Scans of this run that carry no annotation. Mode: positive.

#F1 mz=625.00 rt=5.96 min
84.9600, 4.3
91.0544, 4.4
112.1123, 4.3
114.0917, 18.6
115.0543, 4.1
121.0286, 16.0
128.0636, 4.2
149.0236, 100.0
150.0267, 7.6
171.0055, 11.0
201.0469, 5.4
207.0655, 70.1
208.0688, 7.9
210.1486, 5.4
229.0475, 59.2
230.0512, 6.1
240.1754, 11.4
244.2063, 10.3
252.1751, 10.6
254.1904, 18.3
256.2063, 10.6
265.1077, 13.0
279.0937, 5.3
363.1422, 9.2
375.1418, 5.1
389.2517, 9.6
403.1001, 96.5
404.1037, 18.0
425.0821, 4.9
461.1409, 4.8
475.2507, 4.1
519.2776, 4.4
523.2899, 5.5
537.1942, 12.6
557.1637, 9.3
563.3032, 6.7

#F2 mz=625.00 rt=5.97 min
100.1119, 3.9
112.1123, 4.2
114.0915, 17.0
115.0541, 3.8
121.0285, 16.6
128.0635, 3.8
149.0235, 97.0
150.0271, 7.7
171.0054, 10.7
201.0468, 4.7
207.0655, 70.2
208.0689, 7.9
228.1622, 4.5
229.0475, 61.5
230.0505, 6.7
240.1747, 10.0
244.2061, 10.0
252.1750, 10.4
254.1905, 18.0
256.2057, 8.6
258.2218, 4.1
265.1072, 11.1
279.0952, 4.3
363.1432, 5.5
375.1424, 4.1
389.2506, 9.1
403.1000, 100.0
404.1037, 17.3
425.0825, 5.6
461.1419, 4.7
486.2709, 5.9
523.2881, 7.6
537.1943, 12.6
557.1633, 3.8
563.3033, 8.2
613.2827, 3.8

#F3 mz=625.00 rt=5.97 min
84.9602, 3.9
91.0547, 4.6
112.1120, 4.1
114.0914, 16.9
115.0546, 4.4
121.0288, 17.3
128.0632, 3.9
149.0234, 99.0
150.0267, 7.3
171.0054, 11.1
201.0474, 4.6
207.0653, 73.2
208.0691, 8.3
210.1492, 4.2
229.0474, 63.3
230.0510, 6.9
240.1741, 10.8
244.2061, 10.1
252.1746, 11.6
254.1904, 17.0
256.2060, 9.9
258.2214, 4.6
265.1069, 12.0
279.0949, 4.2
375.1419, 3.9
389.2500, 10.2
403.0995, 100.0
404.1030, 18.3
425.0836, 5.3
461.1417, 4.2
486.2713, 11.0
486.7735, 4.5
523.2887, 9.9
523.7908, 4.1
537.1942, 14.9
563.3032, 9.8

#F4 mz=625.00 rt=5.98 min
84.9599, 4.6
91.0544, 5.8
100.1126, 5.1
112.1124, 4.9
114.0917, 22.0
115.0545, 5.1
121.0284, 16.2
128.0638, 5.3
149.0234, 100.0
150.0270, 6.9
171.0054, 10.4
201.0484, 5.7
207.0655, 75.3
208.0683, 8.3
210.1489, 5.5
228.1639, 6.1
229.0474, 59.2
230.0513, 6.1
240.1749, 12.5
244.2058, 12.1
252.1747, 16.0
254.1903, 13.9
256.2058, 11.4
265.1075, 17.1
279.0936, 5.3
375.1429, 5.0
389.2511, 18.3
403.0998, 89.2
404.1035, 15.0
425.0828, 4.7
486.2709, 18.4
486.7731, 7.4
523.2884, 10.1
537.1942, 21.8
538.1988, 4.6
563.3025, 11.6

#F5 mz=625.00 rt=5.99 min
84.9601, 6.2
91.0549, 7.1
100.1129, 6.6
112.1126, 6.4
114.0918, 26.9
115.0548, 6.4
121.0286, 16.5
128.0637, 6.6
149.0237, 100.0
150.0273, 7.2
171.0057, 9.3
201.0465, 6.0
207.0657, 74.8
208.0692, 8.5
210.1480, 7.5
228.1617, 7.2
229.0477, 50.4
240.1754, 14.3
244.2065, 14.3
247.0582, 6.5
252.1753, 22.5
254.1910, 13.4
256.2057, 14.1
265.1075, 24.5
279.0933, 8.2
389.2512, 32.7
390.2571, 5.7
403.1001, 68.1
404.1042, 11.5
486.2713, 25.6
486.7738, 11.7
519.2776, 8.0
523.2898, 7.5
537.1942, 31.7
538.1964, 7.6
563.3035, 15.4

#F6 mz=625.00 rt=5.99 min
91.0549, 7.3
112.1125, 7.0
114.0917, 29.2
115.0542, 6.6
121.0286, 16.5
148.0226, 9.6
149.0236, 100.0
150.0268, 7.5
171.0056, 7.2
189.0565, 8.2
201.0474, 7.5
207.0656, 75.5
208.0685, 7.9
210.1481, 8.9
228.1632, 8.1
229.0481, 38.7
240.1746, 13.7
244.2062, 15.4
247.0584, 11.2
252.1754, 26.1
254.1908, 12.8
256.2059, 14.8
265.1073, 30.5
279.0934, 7.6
389.2511, 44.0
390.2534, 7.2
395.0747, 11.3
403.1005, 39.9
404.1034, 7.0
486.2717, 21.8
486.7733, 10.1
519.2792, 12.3
527.1535, 6.8
537.1946, 39.8
538.1987, 8.1
563.3029, 18.7

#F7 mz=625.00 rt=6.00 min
114.0914, 21.3
115.0544, 5.4
121.0287, 17.5
148.0220, 8.4
149.0236, 100.0
150.0264, 7.5
171.0060, 6.9
189.0570, 7.1
201.0472, 5.6
207.0655, 66.0
208.0698, 8.3
210.1481, 7.4
228.1617, 5.8
229.0479, 31.2
240.1754, 9.1
244.2062, 11.5
247.0580, 12.9
252.1748, 23.4
254.1906, 12.0
256.2058, 12.6
265.1073, 27.0
279.0938, 6.4
345.1633, 5.8
389.2504, 39.5
390.2554, 7.9
395.0735, 19.8
403.1003, 19.5
479.1906, 6.0
486.2709, 12.4
486.7757, 5.6
493.1683, 8.9
519.2780, 10.4
527.1537, 7.3
537.1945, 34.7
538.1986, 8.3
563.3021, 19.7

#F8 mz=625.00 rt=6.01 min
114.0918, 15.1
121.0287, 17.3
148.0223, 4.1
149.0237, 100.0
150.0272, 8.1
171.0057, 8.0
189.0563, 6.7
207.0657, 61.7
208.0686, 7.1
210.1475, 4.6
229.0483, 32.9
240.1750, 4.7
244.2059, 7.3
247.0587, 14.1
252.1752, 14.7
254.1908, 8.3
256.2062, 8.0
265.1072, 21.4
291.1571, 4.4
389.2511, 33.8
390.2544, 6.3
395.0740, 31.4
396.0772, 6.0
403.0992, 8.9
407.1690, 4.3
417.0565, 4.8
479.1893, 7.6
493.1687, 16.3
519.2780, 6.6
527.1520, 6.1
537.1946, 25.5
538.1985, 5.8
563.3040, 18.8
564.3068, 4.4
569.1273, 5.2
577.1547, 4.6

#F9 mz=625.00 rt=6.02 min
114.0920, 12.7
121.0287, 17.2
149.0237, 100.0
150.0271, 7.8
171.0058, 8.7
189.0563, 5.2
204.9815, 4.8
207.0658, 61.3
208.0686, 6.8
229.0487, 35.3
240.1755, 5.0
244.2063, 7.9
247.0582, 14.4
252.1758, 11.2
254.1908, 6.3
256.2062, 6.2
265.1078, 21.6
279.0943, 4.1
291.1577, 5.2
389.2512, 36.2
390.2547, 6.4
395.0740, 36.9
396.0775, 6.9
403.0985, 7.5
417.0551, 4.9
479.1907, 8.9
493.1682, 23.4
494.1721, 5.1
519.2769, 4.3
527.1528, 5.2
537.1947, 22.5
538.1990, 5.1
563.3036, 15.7
564.3079, 4.3
569.1287, 4.8
577.1533, 4.3

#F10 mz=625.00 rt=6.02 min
114.0917, 12.7
121.0284, 17.5
149.0236, 100.0
150.0276, 8.3
171.0057, 10.0
189.0560, 4.1
204.9811, 5.3
207.0656, 61.9
208.0690, 7.1
229.0484, 37.6
230.0512, 4.1
240.1744, 4.5
244.2061, 7.7
247.0581, 13.7
252.1751, 8.9
254.1904, 4.8
256.2058, 6.0
265.1074, 20.3
279.0953, 3.8
291.1573, 5.6
389.2509, 38.6
390.2547, 7.4
395.0738, 40.3
396.0782, 7.5
403.0987, 5.6
411.0401, 4.4
417.0556, 5.6
479.1898, 7.8
493.1684, 33.8
494.1720, 7.4
527.1538, 4.8
537.1947, 21.1
538.1985, 5.1
563.3035, 12.5
569.1288, 4.4
609.1804, 4.0

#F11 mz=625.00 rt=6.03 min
114.0916, 12.4
121.0286, 17.8
149.0236, 100.0
150.0273, 7.9
171.0055, 10.4
204.9810, 5.5
207.0656, 62.1
208.0689, 6.7
210.1485, 4.0
229.0487, 39.9
230.0515, 4.2
240.1745, 4.9
244.2062, 7.3
247.0583, 12.8
252.1749, 7.5
254.1904, 4.3
256.2060, 5.9
265.1073, 22.2
291.1571, 6.1
389.2513, 42.7
390.2552, 8.0
395.0739, 45.2
396.0773, 7.9
403.0987, 5.3
411.0404, 4.0
417.0558, 5.4
479.1906, 6.0
493.1681, 44.6
494.1718, 9.8
527.1534, 4.0
537.1941, 19.7
538.1968, 4.9
563.3029, 9.3
569.1276, 4.2
601.1892, 6.8
609.1812, 4.8

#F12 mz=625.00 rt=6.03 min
91.0546, 4.1
114.0916, 15.4
121.0287, 17.1
149.0234, 100.0
150.0270, 7.7
171.0057, 10.2
171.0663, 4.5
204.9803, 5.4
207.0653, 65.4
208.0687, 7.3
228.1632, 4.5
229.0489, 42.3
240.1746, 5.8
244.2065, 8.4
247.0582, 13.8
252.1749, 8.7
254.1908, 4.5
256.2063, 7.1
265.1075, 27.4
269.1007, 5.6
291.1573, 6.3
389.2508, 50.8
390.2546, 9.2
395.0736, 39.1
396.0775, 7.5
403.0993, 4.7
417.0551, 5.4
479.1906, 5.8
493.1682, 64.2
494.1715, 14.7
537.1939, 23.4
538.1984, 5.7
563.3030, 9.8
569.1259, 4.3
601.1895, 14.9
609.1797, 5.6

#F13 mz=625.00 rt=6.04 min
91.0544, 5.8
114.0915, 19.6
121.0285, 14.6
149.0236, 100.0
150.0274, 7.6
171.0060, 8.2
171.0660, 5.7
207.0658, 69.3
208.0698, 7.6
229.0495, 37.8
240.1747, 7.3
244.2062, 10.2
247.0580, 12.2
252.1749, 10.2
254.1915, 5.9
256.2062, 10.2
265.1075, 38.7
266.1113, 5.9
266.1737, 6.0
269.1003, 8.9
291.1569, 6.5
389.2512, 70.5
390.2542, 12.3
395.0743, 29.0
479.1914, 7.6
483.1257, 6.4
493.1685, 97.1
494.1721, 21.4
537.1949, 31.3
538.1985, 7.0
545.3039, 9.3
563.3035, 13.2
569.1288, 5.5
601.1900, 29.7
602.1935, 7.9
609.1801, 5.6

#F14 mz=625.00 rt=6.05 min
91.0540, 5.4
114.0917, 20.5
115.0543, 5.5
121.0285, 8.2
149.0236, 68.9
150.0276, 5.9
171.0662, 6.5
207.0655, 50.6
208.0692, 5.6
210.1481, 5.9
222.1271, 5.3
229.0505, 21.8
240.1740, 7.2
244.2063, 9.0
247.0582, 8.7
252.1749, 8.6
254.1911, 6.9
256.2055, 10.7
265.1077, 39.0
266.1114, 5.1
266.1736, 6.3
269.0999, 9.1
389.2509, 77.8
390.2540, 13.9
395.0742, 10.9
479.1903, 8.0
483.1261, 8.4
493.1679, 100.0
494.1714, 21.0
508.2858, 8.4
537.1943, 29.1
538.1981, 6.4
545.3023, 10.7
563.3034, 14.8
601.1895, 38.8
602.1928, 10.7

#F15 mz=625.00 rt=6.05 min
114.0918, 19.2
115.0545, 6.7
121.0289, 5.7
149.0236, 53.8
171.0650, 6.7
189.0564, 5.4
207.0656, 44.1
210.1484, 5.9
222.1281, 9.3
228.1618, 5.5
229.0501, 10.9
240.1742, 7.2
244.2060, 8.0
247.0588, 8.0
252.1749, 7.8
254.1915, 9.1
256.2060, 11.4
265.1074, 36.8
266.1112, 5.1
266.1754, 5.7
269.1004, 10.1
389.2509, 80.6
390.2548, 15.5
479.1883, 7.2
483.1265, 12.1
493.1681, 100.0
494.1721, 22.6
508.2855, 12.6
508.7861, 5.2
537.1941, 27.1
538.1976, 6.1
545.3024, 10.7
545.8051, 5.2
563.3029, 13.5
601.1893, 56.4
602.1923, 15.6

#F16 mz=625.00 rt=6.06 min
114.0917, 19.5
115.0542, 6.4
121.0284, 5.3
143.0498, 5.2
149.0236, 52.0
171.0658, 6.6
189.0558, 5.4
201.0469, 5.6
207.0654, 40.6
210.1486, 5.4
222.1283, 15.3
228.1615, 5.1
229.0523, 9.5
240.1756, 6.9
244.2060, 6.9
247.0586, 7.2
251.0922, 5.6
252.1751, 8.5
254.1909, 15.1
256.2059, 11.4
265.1076, 36.6
269.1002, 8.6
389.2509, 77.2
390.2542, 15.0
479.1904, 8.3
483.1257, 15.1
493.1681, 100.0
494.1717, 22.2
508.2841, 16.3
508.7868, 7.4
537.1941, 27.4
538.1991, 6.2
545.3029, 6.8
563.3038, 11.6
601.1889, 71.9
602.1928, 20.6

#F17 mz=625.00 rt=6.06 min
84.9602, 5.1
114.0915, 19.6
115.0544, 6.0
149.0237, 50.2
171.0660, 6.3
193.0499, 5.1
207.0657, 39.5
210.1482, 5.7
222.1279, 17.5
223.1340, 5.6
229.0509, 7.5
236.1435, 5.7
240.1751, 7.5
244.2068, 6.7
247.0583, 6.6
251.0918, 5.1
252.1742, 8.0
254.1909, 21.7
256.2059, 11.8
265.1075, 34.0
269.1006, 9.2
279.0931, 5.1
389.2511, 68.2
390.2546, 12.7
403.1011, 5.4
479.1896, 7.8
483.1266, 16.0
493.1683, 100.0
494.1719, 21.5
508.2844, 17.9
508.7865, 7.1
537.1946, 27.1
538.1987, 6.1
563.3041, 8.7
601.1893, 69.2
602.1936, 19.0

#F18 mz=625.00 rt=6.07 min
114.0919, 22.9
115.0548, 6.2
149.0237, 51.2
171.0659, 6.8
189.0559, 5.8
201.0473, 5.5
207.0658, 42.0
210.1481, 5.7
222.1279, 19.8
228.1613, 5.4
229.0508, 7.9
236.1438, 8.0
240.1744, 8.2
244.2059, 7.1
247.0587, 6.9
252.1750, 9.9
254.1912, 28.0
256.2064, 12.4
258.2226, 5.5
265.1076, 32.9
266.1908, 5.6
269.0999, 8.6
389.2513, 65.3
390.2543, 11.9
403.1008, 7.3
479.1911, 11.1
483.1266, 13.0
493.1683, 100.0
494.1722, 21.8
508.2854, 16.4
508.7865, 6.2
537.1943, 28.8
538.1992, 7.2
563.3041, 8.4
601.1896, 50.7
602.1936, 14.5

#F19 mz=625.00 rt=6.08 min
112.1123, 6.0
114.0915, 26.0
149.0237, 49.1
171.0653, 6.8
189.0557, 6.0
201.0470, 6.3
207.0656, 44.6
210.1478, 7.6
222.1282, 22.2
229.0501, 8.8
236.1432, 11.2
240.1746, 9.2
244.2060, 8.0
247.0583, 8.1
252.1752, 12.8
254.1909, 25.1
256.2061, 14.3
258.2231, 7.0
265.1079, 34.2
266.1940, 6.7
269.1012, 9.2
279.0946, 6.5
389.2508, 66.6
390.2555, 12.4
403.1012, 7.0
479.1900, 14.2
483.1260, 10.3
493.1684, 100.0
494.1722, 21.8
508.2841, 11.1
537.1943, 30.6
538.1993, 7.4
563.3038, 9.5
569.1261, 7.4
601.1895, 27.2
602.1932, 7.6

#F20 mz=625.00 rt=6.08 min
100.1123, 7.5
114.0915, 30.8
149.0235, 49.4
207.0655, 50.2
207.1037, 8.6
210.1484, 9.2
222.1281, 32.6
223.1333, 7.6
228.1634, 8.5
229.0490, 10.9
236.1438, 15.6
240.1746, 11.2
244.2065, 10.8
247.0582, 10.0
252.1748, 18.7
254.1909, 21.1
256.2062, 15.0
258.2213, 10.1
265.1073, 37.0
266.1927, 7.7
269.1006, 9.1
279.0941, 8.9
389.2509, 73.6
390.2545, 13.4
403.0995, 7.9
479.1912, 16.5
483.1268, 8.2
493.1680, 100.0
494.1714, 22.4
519.2780, 7.4
537.1939, 34.3
538.1981, 7.8
563.3022, 12.6
569.1269, 10.8
601.1880, 10.8
607.3296, 9.4

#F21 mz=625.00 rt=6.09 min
100.1128, 8.2
114.0916, 34.4
115.0549, 7.6
149.0236, 50.8
196.1703, 8.2
201.0476, 8.6
207.0656, 52.6
207.1043, 11.7
210.1486, 10.8
222.1282, 49.0
223.1331, 10.2
228.1648, 11.1
229.0521, 14.7
236.1436, 15.1
240.1749, 13.0
244.2069, 12.7
247.0583, 13.5
252.1749, 21.9
254.1904, 16.7
256.2065, 19.7
258.2217, 12.0
265.1076, 39.1
266.1925, 8.0
269.1007, 8.5
279.0939, 9.3
389.2513, 69.2
390.2560, 12.9
479.1917, 17.9
493.1682, 100.0
494.1723, 22.5
519.2778, 11.2
537.1946, 36.3
538.1983, 8.4
563.3037, 16.4
569.1268, 10.9
607.3309, 12.6

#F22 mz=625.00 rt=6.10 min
91.0547, 9.9
100.1122, 10.2
114.0915, 45.4
115.0550, 10.6
149.0234, 62.5
201.0478, 12.3
207.0654, 67.6
207.1034, 14.8
210.1488, 12.7
222.1277, 62.6
223.1330, 13.8
229.0521, 16.7
236.1441, 14.5
240.1745, 15.5
244.2052, 17.2
247.0582, 19.0
252.1751, 22.7
254.1910, 17.7
256.2064, 24.5
258.2214, 14.5
265.1073, 44.8
266.1920, 11.0
268.2097, 9.8
279.0941, 12.8
389.2512, 66.9
390.2547, 10.8
444.1639, 9.5
479.1894, 16.1
483.1272, 9.7
493.1681, 100.0
494.1728, 20.8
519.2769, 15.5
537.1942, 41.3
563.3036, 20.6
569.1271, 11.5
607.3286, 16.0

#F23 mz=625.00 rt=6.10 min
84.9602, 15.2
91.0545, 12.7
100.1121, 13.3
114.0917, 63.5
115.0549, 15.5
149.0236, 77.3
201.0472, 13.9
207.0656, 82.7
207.1046, 16.4
210.1482, 15.9
222.1282, 68.5
223.1341, 14.8
228.1623, 15.0
236.1433, 12.7
240.1754, 19.7
244.2063, 18.6
247.0590, 22.6
252.1752, 25.3
254.1909, 19.6
256.2057, 30.0
258.2217, 18.4
265.1077, 51.8
279.0936, 15.3
387.2342, 12.8
389.2506, 61.3
444.1633, 19.5
479.1930, 14.7
483.1265, 15.5
493.1685, 100.0
494.1727, 22.2
519.2762, 18.2
537.1934, 50.8
563.3043, 22.4
569.1262, 13.8
607.3297, 19.8
619.4403, 25.6

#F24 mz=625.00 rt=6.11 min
91.0543, 16.2
100.1128, 16.2
114.0917, 71.1
115.0546, 19.9
128.0633, 16.3
149.0234, 92.1
201.0477, 17.1
207.0657, 100.0
210.1495, 21.2
222.1286, 49.8
228.1613, 17.2
229.0488, 19.4
240.1751, 26.6
244.2061, 21.5
247.0584, 19.0
252.1749, 28.7
254.1910, 23.1
256.2060, 33.2
258.2219, 20.7
265.1075, 55.4
266.1909, 16.3
279.0938, 16.9
387.2354, 17.8
389.2509, 49.6
444.1635, 35.8
483.1285, 15.6
493.1689, 90.7
494.1732, 17.6
519.2770, 24.1
537.1947, 54.2
563.3029, 24.9
567.3163, 24.8
569.1283, 15.5
607.3292, 37.8
619.4406, 53.7
620.4437, 19.5

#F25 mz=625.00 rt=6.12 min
84.9599, 16.2
91.0544, 16.5
100.1126, 17.8
114.0914, 71.4
115.0548, 22.0
149.0236, 87.6
201.0476, 18.0
207.0654, 100.0
210.1484, 21.4
222.1282, 27.2
228.1607, 18.5
229.0494, 22.4
240.1752, 26.7
244.2067, 19.0
252.1746, 31.9
254.1900, 24.9
256.2059, 36.2
258.2216, 21.4
265.1076, 51.2
279.0931, 17.7
387.2354, 22.9
389.2501, 37.0
444.1634, 37.6
493.1688, 70.4
506.3563, 19.2
519.2773, 22.7
530.2976, 17.2
537.1940, 56.5
563.3030, 26.7
567.3176, 35.8
567.8178, 16.7
569.1276, 18.5
607.3291, 68.5
608.3336, 18.3
619.4397, 71.0
620.4428, 23.2

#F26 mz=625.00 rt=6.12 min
91.0543, 18.8
100.1122, 18.1
114.0917, 80.5
115.0545, 22.2
149.0236, 83.9
207.0654, 100.0
210.1477, 21.8
228.1624, 19.1
229.0496, 23.1
240.1752, 28.6
244.2055, 19.5
252.1750, 36.1
254.1907, 27.5
256.2062, 35.8
258.2219, 23.1
265.1074, 53.2
266.1925, 20.4
279.0940, 20.6
304.0961, 18.4
387.2348, 22.5
389.2505, 26.6
444.1633, 26.9
493.1687, 53.7
506.3560, 50.0
519.2773, 17.6
530.2980, 30.0
537.1940, 54.9
563.3035, 38.4
567.3154, 36.0
567.8174, 17.7
569.1274, 20.6
607.3293, 99.5
608.3327, 29.7
613.1516, 17.1
619.4406, 71.2
620.4420, 21.5

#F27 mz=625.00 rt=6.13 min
84.9603, 16.3
91.0545, 16.0
114.0915, 66.2
115.0539, 15.9
149.0235, 64.3
201.0471, 16.3
207.0654, 78.2
210.1486, 19.1
228.1619, 17.6
229.0478, 17.1
240.1753, 26.7
244.2059, 16.6
252.1751, 34.6
254.1903, 27.5
256.2066, 33.1
258.2223, 19.5
265.1075, 41.3
272.2013, 19.0
279.0940, 18.6
301.1996, 20.3
304.0978, 37.7
387.2348, 24.8
389.2495, 17.8
493.1689, 38.5
506.3563, 77.4
507.3604, 18.5
530.2979, 45.8
530.7990, 17.6
537.1943, 44.6
563.3038, 44.0
567.3159, 20.6
569.1287, 18.7
607.3300, 100.0
608.3326, 27.7
613.1528, 15.9
619.4406, 41.6

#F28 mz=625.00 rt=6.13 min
84.9599, 17.5
114.0917, 83.2
115.0544, 18.8
149.0236, 67.4
201.0468, 19.7
207.0659, 91.4
210.1488, 21.8
228.1614, 18.2
229.0484, 19.1
240.1748, 31.6
244.2064, 20.2
252.1750, 39.9
254.1906, 40.0
256.2061, 34.5
258.2216, 24.9
265.1079, 46.4
266.1944, 19.3
268.2122, 17.7
272.2010, 23.6
279.0940, 18.9
301.1980, 24.8
303.1541, 22.5
304.0976, 70.7
387.2353, 29.5
389.2496, 18.5
493.1691, 38.4
506.3568, 98.5
507.3577, 25.8
530.2970, 62.5
530.7993, 26.6
537.1942, 48.1
563.3029, 55.0
569.1284, 20.3
607.3292, 100.0
608.3333, 28.3
619.4382, 27.9

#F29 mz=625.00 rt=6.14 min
84.9600, 18.1
100.1126, 18.5
112.1126, 17.7
114.0916, 73.4
149.0236, 56.1
196.1701, 16.2
207.0658, 74.7
210.1489, 20.7
228.1607, 17.0
229.0481, 16.0
234.1277, 16.3
240.1749, 28.6
244.2063, 19.5
252.1753, 34.7
254.1904, 40.1
256.2057, 32.1
258.2212, 21.7
265.1071, 38.9
266.1915, 16.2
279.0932, 18.7
301.1986, 19.0
303.1533, 39.0
304.0970, 100.0
305.1011, 23.5
387.2346, 26.6
493.1687, 29.3
506.3563, 70.8
507.3590, 17.5
530.2972, 54.0
530.7988, 24.0
537.1943, 40.2
563.3035, 45.7
569.1271, 17.0
607.3298, 78.0
608.3338, 19.9
619.4404, 17.8

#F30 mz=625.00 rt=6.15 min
84.9599, 15.1
100.1124, 13.5
112.1124, 13.9
114.0915, 62.9
149.0238, 47.4
196.1699, 13.7
201.0474, 15.3
207.0652, 61.4
210.1481, 16.6
221.0756, 19.0
228.1622, 15.0
234.1272, 18.0
240.1755, 24.5
244.2053, 14.4
252.1752, 27.6
254.1905, 36.8
256.2063, 25.8
258.2214, 23.1
265.1076, 34.1
266.1935, 14.9
279.0940, 17.2
303.1533, 55.1
304.0972, 100.0
305.1001, 21.7
387.2343, 23.5
433.2752, 15.3
493.1688, 24.0
506.3565, 38.7
530.2964, 29.9
530.8005, 16.0
537.1943, 33.5
563.3029, 27.9
569.1257, 14.0
607.3293, 56.0
608.3333, 14.7
619.4406, 23.1

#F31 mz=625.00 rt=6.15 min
84.9602, 17.0
91.0550, 17.1
114.0917, 74.5
149.0238, 61.6
189.0244, 18.7
201.0470, 18.5
207.0652, 72.8
210.1481, 18.9
221.0752, 27.7
229.0494, 19.3
234.1277, 24.0
240.1750, 30.3
252.1749, 29.6
254.1911, 40.6
256.2063, 30.5
258.2209, 28.8
265.1068, 42.3
266.1913, 17.2
279.0939, 17.8
303.1531, 84.8
304.0972, 100.0
305.1013, 21.5
367.1167, 20.8
387.2349, 27.1
433.2773, 17.5
461.1418, 34.1
493.1683, 25.1
506.3575, 18.5
530.2978, 18.7
537.1931, 35.2
563.3033, 23.4
569.1268, 17.5
607.3300, 68.8
608.3329, 17.6
619.4397, 54.2
620.4446, 17.6

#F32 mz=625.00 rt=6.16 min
84.9605, 19.9
100.1123, 19.7
114.0919, 85.4
149.0237, 78.8
196.1700, 18.3
201.0468, 19.2
207.0659, 92.0
210.1488, 23.4
221.0751, 28.0
228.1612, 19.9
234.1279, 19.8
240.1750, 32.7
247.0585, 20.0
252.1753, 34.6
254.1914, 43.9
256.2055, 30.1
258.2213, 31.0
265.1076, 51.6
266.1926, 21.4
279.0941, 21.7
303.1534, 93.3
304.0979, 63.6
367.1155, 44.4
375.1423, 19.4
387.2351, 31.9
433.2762, 21.7
461.1424, 88.1
462.1466, 18.5
493.1706, 28.9
537.1954, 36.8
563.3030, 23.9
569.1277, 21.2
607.3297, 77.9
608.3352, 21.9
619.4410, 100.0
620.4431, 33.4

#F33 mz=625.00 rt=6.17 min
84.9600, 13.8
91.0546, 12.0
100.1125, 14.1
114.0915, 55.5
149.0238, 56.4
201.0472, 12.4
207.0653, 55.5
210.1485, 14.9
215.0919, 15.5
221.0757, 12.9
229.0486, 12.5
240.1754, 17.2
242.1908, 13.7
247.0584, 21.0
252.1749, 16.3
254.1909, 27.2
256.2058, 18.5
258.2224, 19.3
265.1076, 42.5
266.1907, 12.1
279.0941, 14.0
301.1990, 16.3
303.1533, 39.7
304.0985, 15.9
367.1160, 46.6
375.1429, 14.9
387.2336, 17.6
433.2769, 14.1
461.1418, 100.0
462.1457, 22.0
493.1698, 15.0
537.1940, 22.2
569.1281, 14.1
607.3286, 41.6
619.4401, 74.8
620.4426, 25.7

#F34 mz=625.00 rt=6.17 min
84.9603, 7.9
91.0543, 7.9
100.1125, 7.8
112.1127, 8.2
114.0918, 34.6
149.0236, 40.2
201.0479, 8.2
207.0655, 40.3
210.1493, 9.0
215.0912, 13.8
229.0493, 8.3
240.1741, 9.9
242.1909, 9.0
247.0584, 18.4
252.1749, 10.0
254.1913, 16.5
256.2056, 11.6
258.2215, 13.4
265.1077, 31.2
266.1898, 8.1
279.0935, 8.0
301.1979, 13.1
303.1526, 13.9
367.1154, 38.7
368.1198, 7.5
375.1423, 10.3
387.2332, 8.9
433.2760, 9.4
461.1422, 100.0
462.1460, 22.5
493.1697, 9.2
537.1956, 13.5
569.1268, 9.0
607.3292, 24.4
619.4399, 44.0
620.4442, 15.1

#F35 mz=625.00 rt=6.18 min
84.9601, 5.6
91.0545, 6.5
100.1123, 5.4
114.0918, 22.5
115.0548, 6.0
149.0237, 33.0
157.0504, 6.0
207.0654, 28.9
210.1494, 6.2
215.0919, 13.7
229.0481, 5.7
240.1755, 6.0
247.0583, 18.8
252.1750, 6.3
254.1902, 11.6
256.2058, 7.4
258.2217, 10.1
265.1076, 27.7
266.1908, 5.6
279.0952, 6.3
281.1150, 5.7
301.1983, 7.4
304.1346, 6.6
329.1370, 5.9
367.1160, 29.0
368.1193, 5.4
375.1429, 8.0
421.1837, 5.5
433.2773, 6.1
461.1420, 100.0
462.1457, 21.0
537.1951, 8.4
589.3278, 6.2
607.3300, 17.7
619.4401, 19.1
620.4427, 6.4

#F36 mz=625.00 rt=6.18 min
84.9604, 3.8
91.0549, 5.2
100.1125, 3.7
114.0918, 13.7
115.0544, 4.4
128.0619, 3.7
149.0237, 23.5
157.0503, 5.8
189.0615, 3.8
201.0477, 3.9
207.0658, 21.3
210.1484, 3.7
215.0917, 12.3
237.0739, 4.8
247.0583, 17.9
252.1755, 5.1
254.1906, 7.3
256.2060, 4.9
258.2220, 6.8
265.1076, 24.6
266.1923, 4.9
279.0948, 3.5
281.1151, 6.6
287.0887, 3.6
304.1342, 5.2
329.1365, 10.4
367.1157, 17.6
375.1425, 6.3
433.2769, 3.7
461.1419, 100.0
462.1455, 22.0
463.1496, 4.6
537.1949, 5.5
589.3279, 5.8
607.3295, 11.4
619.4395, 6.6

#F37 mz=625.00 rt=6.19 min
91.0546, 4.5
114.0915, 10.0
115.0549, 4.1
128.0626, 4.0
149.0237, 19.3
157.0506, 5.6
178.0789, 3.0
207.0655, 17.8
215.0919, 12.1
237.0744, 4.8
247.0582, 17.3
252.1753, 3.8
254.1911, 5.4
256.2067, 3.5
258.2217, 5.2
265.1076, 22.7
266.1110, 3.2
266.1919, 3.7
281.1150, 7.9
287.0902, 4.2
304.1338, 3.7
329.1367, 16.3
367.1161, 8.6
375.1416, 4.6
461.1422, 100.0
461.3591, 3.0
462.1460, 21.7
463.1488, 4.4
537.1953, 4.0
552.3104, 3.6
589.3281, 3.8
607.3293, 6.8

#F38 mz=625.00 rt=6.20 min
91.0545, 4.8
114.0919, 9.1
115.0547, 4.0
128.0624, 4.6
149.0237, 17.4
157.0505, 5.4
203.0856, 3.3
205.1017, 3.0
207.0657, 16.1
215.0922, 11.6
237.0742, 4.7
247.0581, 16.2
252.1749, 3.6
254.1910, 4.4
258.2217, 4.2
265.1078, 23.3
266.1113, 3.7
266.1929, 3.9
281.1157, 8.6
287.0894, 3.7
329.1364, 22.2
330.1400, 3.6
367.1161, 4.6
375.1422, 4.7
461.1421, 100.0
461.3590, 3.3
462.1454, 21.5
463.1496, 4.3
537.1951, 3.2
552.3108, 4.6
607.3288, 4.3

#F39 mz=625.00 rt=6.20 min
91.0546, 5.2
114.0918, 7.9
115.0546, 4.2
128.0627, 4.8
141.0706, 3.3
149.0238, 15.5
152.0626, 3.0
155.0861, 3.5
157.0501, 5.4
207.0660, 16.5
215.0922, 12.4
237.0740, 5.0
247.0583, 16.4
252.1757, 3.6
254.1909, 3.8
258.2226, 3.9
265.1078, 22.9
266.1110, 3.3
266.1923, 3.6
281.1156, 6.8
287.0898, 3.6
329.1365, 29.2
330.1399, 5.2
367.1169, 3.2
375.1416, 4.3
461.1424, 100.0
461.3594, 3.4
462.1460, 21.5
463.1495, 4.3
552.3114, 4.8
563.3037, 3.7
607.3293, 3.3

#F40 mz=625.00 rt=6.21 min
91.0546, 4.7
114.0919, 7.7
115.0544, 4.4
128.0626, 4.6
141.0705, 3.2
149.0237, 15.5
152.0624, 3.2
155.0855, 3.5
157.0499, 5.3
207.0657, 15.3
215.0915, 12.5
237.0734, 5.0
247.0582, 16.8
252.1753, 3.1
254.1902, 3.4
258.2215, 3.2
265.1076, 21.3
266.1109, 3.1
266.1940, 3.4
281.1151, 4.1
287.0903, 3.6
329.1363, 31.4
330.1396, 5.5
375.1415, 4.2
461.1420, 100.0
461.3592, 3.5
462.1456, 21.9
463.1495, 4.2
552.3105, 3.8
563.3045, 3.5
607.3279, 3.2

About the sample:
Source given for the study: cover crops
Preparation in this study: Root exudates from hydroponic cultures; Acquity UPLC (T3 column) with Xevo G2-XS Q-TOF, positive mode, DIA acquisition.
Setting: hydroponic
Material: root exudate
Method: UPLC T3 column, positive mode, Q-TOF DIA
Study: CoverCrop RootExudates LCMS/MS DIA
Tags: cover crops, root exudates
MassIVE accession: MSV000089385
